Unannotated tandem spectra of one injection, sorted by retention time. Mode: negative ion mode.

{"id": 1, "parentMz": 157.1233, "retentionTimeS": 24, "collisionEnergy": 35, "data": [[59.0135, 100]]}

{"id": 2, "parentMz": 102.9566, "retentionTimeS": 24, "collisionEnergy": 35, "data": [[59.0133, 100], [62.5425, 78], [63.9349, 65], [65.0862, 65], [84.2221, 68]]}

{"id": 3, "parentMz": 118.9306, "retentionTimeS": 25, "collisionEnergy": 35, "data": [[59.0135, 100]]}

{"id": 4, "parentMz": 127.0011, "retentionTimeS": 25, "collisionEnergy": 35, "data": [[59.0135, 100], [62.9110, 8], [86.2895, 8], [87.7530, 7], [93.1039, 9], [95.1749, 9], [96.4089, 9], [109.5326, 8]]}

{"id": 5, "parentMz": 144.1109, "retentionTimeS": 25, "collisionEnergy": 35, "data": [[58.8934, 52], [59.0134, 64], [61.9880, 81], [79.0868, 57], [144.1107, 100]]}

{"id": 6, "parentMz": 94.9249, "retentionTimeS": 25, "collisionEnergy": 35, "data": [[51.1489, 87], [53.6020, 89], [74.1969, 90], [76.6949, 100], [76.9696, 86]]}

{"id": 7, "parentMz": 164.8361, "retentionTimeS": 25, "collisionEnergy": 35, "data": [[54.0599, 28], [79.1068, 25], [121.0289, 36], [142.0201, 28], [150.1070, 26], [164.8356, 100]]}

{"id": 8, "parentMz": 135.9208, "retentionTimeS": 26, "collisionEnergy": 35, "data": [[61.9879, 100], [67.0992, 20], [86.9942, 22], [114.0586, 22], [125.8656, 21], [133.9220, 26]]}

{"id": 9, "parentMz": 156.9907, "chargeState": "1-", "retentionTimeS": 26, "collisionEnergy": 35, "data": [[59.0135, 100]]}

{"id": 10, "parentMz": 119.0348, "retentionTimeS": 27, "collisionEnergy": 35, "data": [[59.0135, 100]]}

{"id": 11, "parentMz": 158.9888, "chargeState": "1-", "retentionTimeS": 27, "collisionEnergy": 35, "data": [[59.0135, 100], [61.0176, 6]]}

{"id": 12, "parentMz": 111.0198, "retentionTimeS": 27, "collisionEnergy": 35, "data": [[53.1276, 57], [72.9518, 44], [77.6665, 43], [111.0194, 100]]}

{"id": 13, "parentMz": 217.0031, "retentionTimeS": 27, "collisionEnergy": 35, "data": [[59.0135, 100], [94.9541, 13], [170.1814, 13], [174.9922, 33]]}

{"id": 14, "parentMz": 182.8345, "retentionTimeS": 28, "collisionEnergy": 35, "data": [[88.9032, 23], [108.9017, 100], [128.0335, 19], [157.1309, 20], [170.0684, 21]]}

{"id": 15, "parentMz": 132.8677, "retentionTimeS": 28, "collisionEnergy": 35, "data": [[59.0134, 100], [59.9780, 23], [66.0783, 21], [132.8674, 67]]}

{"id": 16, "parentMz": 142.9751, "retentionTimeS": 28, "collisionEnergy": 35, "data": [[59.0135, 100]]}

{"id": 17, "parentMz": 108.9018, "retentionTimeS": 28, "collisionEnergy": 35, "data": [[72.5797, 85], [74.0187, 92], [84.1241, 92], [92.0756, 100]]}

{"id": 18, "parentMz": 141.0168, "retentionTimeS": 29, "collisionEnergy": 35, "data": [[59.0135, 100]]}

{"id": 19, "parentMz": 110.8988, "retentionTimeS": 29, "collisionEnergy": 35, "data": [[60.7284, 69], [67.6946, 69], [76.3463, 78], [80.4630, 63], [110.8986, 100]]}

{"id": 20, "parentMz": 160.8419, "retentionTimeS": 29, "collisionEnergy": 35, "data": [[59.0134, 16], [86.9957, 9], [100.9983, 10], [121.0920, 10], [128.1015, 10], [129.1730, 9], [130.0967, 10], [160.8417, 100]]}

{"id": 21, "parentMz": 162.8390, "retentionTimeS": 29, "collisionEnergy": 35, "data": [[61.9879, 29], [118.0908, 11], [140.1070, 10], [162.8385, 100]]}

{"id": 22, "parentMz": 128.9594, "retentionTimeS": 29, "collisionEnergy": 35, "data": [[50.4033, 100], [57.5017, 87], [69.1711, 86], [78.4023, 91], [103.9798, 88]]}

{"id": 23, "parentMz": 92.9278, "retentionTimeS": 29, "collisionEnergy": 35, "data": [[59.0134, 80], [59.3828, 55], [62.6033, 55], [65.0141, 100], [73.5003, 50], [84.5620, 64]]}

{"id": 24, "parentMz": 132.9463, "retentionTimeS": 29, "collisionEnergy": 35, "data": [[59.0135, 100], [76.1001, 19], [111.8481, 22]]}

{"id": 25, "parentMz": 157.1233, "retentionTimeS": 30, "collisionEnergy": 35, "data": [[59.0135, 100]]}

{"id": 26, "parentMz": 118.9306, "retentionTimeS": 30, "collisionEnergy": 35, "data": [[59.0135, 100]]}

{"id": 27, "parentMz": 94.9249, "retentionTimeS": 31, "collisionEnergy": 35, "data": [[50.7002, 69], [51.1223, 78], [51.4571, 74], [52.3222, 73], [58.1235, 100], [76.9696, 89], [78.4113, 73]]}

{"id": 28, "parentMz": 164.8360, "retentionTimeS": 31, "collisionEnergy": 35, "data": [[57.0633, 39], [87.0710, 40], [94.9271, 48], [121.0287, 66], [121.8990, 43], [121.9685, 42], [164.8359, 100]]}

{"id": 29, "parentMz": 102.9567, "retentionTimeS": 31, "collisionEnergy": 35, "data": [[51.1560, 81], [59.0133, 100], [68.3043, 85], [71.0040, 81], [96.3411, 91]]}

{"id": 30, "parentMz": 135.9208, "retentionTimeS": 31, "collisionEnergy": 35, "data": [[61.9878, 100], [97.9118, 24], [108.8821, 23], [118.8605, 23], [120.0622, 23]]}

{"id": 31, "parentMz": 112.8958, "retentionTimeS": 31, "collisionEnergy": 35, "data": [[52.8604, 78], [62.4026, 69], [67.6167, 75], [68.9954, 100], [69.7462, 83], [79.2827, 76], [86.3752, 78]]}

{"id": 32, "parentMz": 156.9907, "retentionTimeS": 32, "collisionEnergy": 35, "data": [[59.0135, 100]]}

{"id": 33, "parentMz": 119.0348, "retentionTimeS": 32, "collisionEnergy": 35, "data": [[59.0135, 100]]}

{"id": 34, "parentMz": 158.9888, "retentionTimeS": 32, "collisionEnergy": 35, "data": [[59.0135, 100], [61.0176, 6]]}

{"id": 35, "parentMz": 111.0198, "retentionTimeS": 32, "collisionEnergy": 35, "data": [[51.6554, 68], [61.8910, 88], [62.5077, 75], [72.2481, 66], [96.0774, 74], [96.1906, 71], [111.0195, 100]]}

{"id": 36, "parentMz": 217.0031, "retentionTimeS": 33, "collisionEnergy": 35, "data": [[59.0136, 100], [144.0440, 11], [159.1350, 12], [174.9915, 18]]}

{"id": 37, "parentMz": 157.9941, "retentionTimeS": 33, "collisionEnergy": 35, "data": [[59.0135, 100], [60.0169, 27]]}

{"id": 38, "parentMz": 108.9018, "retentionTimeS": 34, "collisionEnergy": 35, "data": [[53.7400, 100], [66.1674, 92], [69.2687, 96], [81.9667, 98], [95.4788, 98], [99.6515, 98]]}

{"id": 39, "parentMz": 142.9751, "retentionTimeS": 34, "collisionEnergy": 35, "data": [[59.0135, 100]]}

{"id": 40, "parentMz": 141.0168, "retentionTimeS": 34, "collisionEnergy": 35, "data": [[59.0135, 100]]}

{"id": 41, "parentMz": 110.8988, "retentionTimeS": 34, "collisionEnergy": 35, "data": [[51.9638, 87], [59.0541, 86], [68.0275, 90], [68.9926, 82], [80.1116, 90], [89.9407, 100], [99.1295, 94]]}

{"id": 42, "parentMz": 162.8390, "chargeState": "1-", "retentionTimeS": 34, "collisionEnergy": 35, "data": [[60.6505, 12], [60.7028, 12], [61.9879, 17], [64.6395, 12], [65.8806, 11], [69.1640, 9], [84.7645, 11], [109.1401, 10], [128.5325, 10], [133.2185, 11], [139.6427, 11], [147.5874, 10], [162.8386, 100]]}

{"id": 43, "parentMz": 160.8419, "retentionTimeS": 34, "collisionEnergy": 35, "data": [[59.0135, 13], [75.9076, 10], [77.9728, 11], [129.9624, 11], [160.8415, 100]]}

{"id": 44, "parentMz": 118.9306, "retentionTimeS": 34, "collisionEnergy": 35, "data": [[59.0135, 100]]}

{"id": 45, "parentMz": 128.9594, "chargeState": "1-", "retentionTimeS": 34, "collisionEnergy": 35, "data": [[63.6539, 90], [72.5369, 81], [73.4274, 82], [73.9352, 95], [98.5566, 88], [102.1119, 86], [116.0897, 85], [119.6291, 100]]}

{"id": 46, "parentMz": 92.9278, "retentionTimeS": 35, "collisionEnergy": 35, "data": [[59.0134, 76], [60.1618, 56], [65.0140, 100], [65.6690, 51], [89.9810, 54]]}

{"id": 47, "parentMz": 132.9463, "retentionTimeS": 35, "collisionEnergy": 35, "data": [[59.0135, 100], [60.9465, 16], [63.0105, 15], [93.9359, 17]]}

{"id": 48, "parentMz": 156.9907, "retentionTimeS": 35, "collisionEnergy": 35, "data": [[59.0135, 100]]}

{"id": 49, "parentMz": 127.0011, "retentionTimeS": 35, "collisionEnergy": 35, "data": [[51.6951, 8], [52.9410, 8], [55.4605, 8], [58.1432, 8], [59.0135, 100], [93.5128, 8], [93.6445, 8], [104.1374, 8], [119.3902, 9], [122.6603, 8]]}

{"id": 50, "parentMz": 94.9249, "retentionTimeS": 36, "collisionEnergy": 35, "data": [[56.0385, 71], [76.9695, 100], [78.8566, 63], [83.5965, 73], [86.2747, 75]]}

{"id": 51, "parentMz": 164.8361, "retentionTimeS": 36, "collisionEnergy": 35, "data": [[76.1199, 56], [95.0716, 60], [104.4699, 60], [111.5790, 56], [121.0292, 94], [156.2916, 46], [164.8356, 100]]}

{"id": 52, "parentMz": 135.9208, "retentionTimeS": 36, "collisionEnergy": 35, "data": [[53.0698, 18], [60.0225, 19], [61.9881, 100], [65.9036, 20], [71.0959, 16], [71.0982, 17], [84.0887, 23], [96.9829, 17], [107.0500, 23]]}

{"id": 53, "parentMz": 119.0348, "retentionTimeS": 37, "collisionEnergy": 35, "data": [[59.0135, 100]]}

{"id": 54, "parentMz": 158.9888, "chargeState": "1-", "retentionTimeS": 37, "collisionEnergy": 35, "data": [[59.0135, 100], [61.0176, 6]]}

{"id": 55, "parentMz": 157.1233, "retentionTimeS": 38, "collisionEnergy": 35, "data": [[59.0135, 100]]}

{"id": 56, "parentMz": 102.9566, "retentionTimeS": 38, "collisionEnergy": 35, "data": [[50.7530, 59], [55.1185, 53], [55.4752, 55], [59.0134, 100], [69.4203, 62], [72.1473, 60], [92.4398, 68]]}

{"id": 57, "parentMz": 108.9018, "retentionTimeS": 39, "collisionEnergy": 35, "data": [[71.8768, 98], [81.8898, 96], [95.1646, 89], [104.1548, 100]]}

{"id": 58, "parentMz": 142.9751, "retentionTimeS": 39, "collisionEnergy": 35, "data": [[59.0135, 100]]}

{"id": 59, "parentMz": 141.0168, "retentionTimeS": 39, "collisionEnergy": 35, "data": [[59.0135, 100]]}

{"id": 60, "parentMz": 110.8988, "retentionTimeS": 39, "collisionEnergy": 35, "data": [[55.3859, 94], [61.0399, 83], [69.0983, 91], [70.2115, 86], [75.7167, 86], [79.1476, 84], [79.9865, 95], [81.4134, 95], [84.3834, 100], [90.2565, 85], [98.2686, 87]]}

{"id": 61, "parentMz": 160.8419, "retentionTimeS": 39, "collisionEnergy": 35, "data": [[59.0134, 31], [74.9057, 13], [92.9216, 13], [160.8418, 100]]}

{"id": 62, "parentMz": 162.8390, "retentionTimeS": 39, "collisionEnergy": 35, "data": [[61.9879, 21], [75.9496, 15], [80.0492, 18], [162.8387, 100]]}

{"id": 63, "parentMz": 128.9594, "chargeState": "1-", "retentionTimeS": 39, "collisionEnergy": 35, "data": [[55.5768, 86], [55.8238, 79], [59.2987, 77], [74.5697, 82], [77.6476, 100], [105.2610, 81], [122.8174, 87]]}

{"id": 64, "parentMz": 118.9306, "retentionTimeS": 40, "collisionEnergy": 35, "data": [[59.0135, 100]]}

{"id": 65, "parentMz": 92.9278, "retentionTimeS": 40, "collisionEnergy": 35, "data": [[59.0134, 81], [63.7045, 69], [65.0141, 100]]}

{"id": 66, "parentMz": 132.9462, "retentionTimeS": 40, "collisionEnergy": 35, "data": [[59.0136, 100], [75.9931, 23], [105.0641, 19], [113.9757, 28]]}

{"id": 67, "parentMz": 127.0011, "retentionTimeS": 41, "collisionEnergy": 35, "data": [[53.6292, 8], [59.0135, 100], [68.4073, 9], [69.2511, 9], [90.1486, 9], [112.2179, 9]]}

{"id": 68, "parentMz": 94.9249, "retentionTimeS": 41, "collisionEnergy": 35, "data": [[51.9126, 45], [53.1523, 52], [57.4336, 50], [59.2803, 47], [60.6605, 47], [61.2922, 48], [75.9588, 48], [76.9695, 100]]}

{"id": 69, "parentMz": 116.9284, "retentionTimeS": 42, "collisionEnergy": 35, "data": [[58.0227, 11], [59.0135, 55], [99.9253, 100], [116.9280, 62]]}

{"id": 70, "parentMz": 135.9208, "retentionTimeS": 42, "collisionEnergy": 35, "data": [[53.2625, 18], [53.3096, 18], [54.4801, 18], [61.9881, 100], [62.4449, 16], [87.2639, 18], [90.2272, 17], [108.7561, 17], [108.9179, 19], [109.7262, 17]]}

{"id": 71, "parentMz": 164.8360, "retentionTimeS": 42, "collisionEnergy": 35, "data": [[68.9685, 95], [78.3711, 73], [100.4929, 72], [104.8195, 71], [116.4679, 75], [123.2795, 82], [164.8358, 100]]}

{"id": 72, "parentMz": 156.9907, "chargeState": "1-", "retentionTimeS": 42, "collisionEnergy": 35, "data": [[59.0135, 100]]}

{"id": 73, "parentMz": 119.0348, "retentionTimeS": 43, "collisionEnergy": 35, "data": [[59.0136, 100]]}

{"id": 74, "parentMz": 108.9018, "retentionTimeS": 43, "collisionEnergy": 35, "data": [[54.0142, 66], [54.3604, 58], [67.8143, 59], [75.6810, 56], [77.8764, 57], [79.6653, 58], [80.5267, 62], [90.1821, 61], [108.9013, 100]]}

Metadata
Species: Vibrio cholerae
Instrument: Thermo Fusion Orbitrap
Strain: N16961 background
Material: bacterial cells
Method: hilic neg
This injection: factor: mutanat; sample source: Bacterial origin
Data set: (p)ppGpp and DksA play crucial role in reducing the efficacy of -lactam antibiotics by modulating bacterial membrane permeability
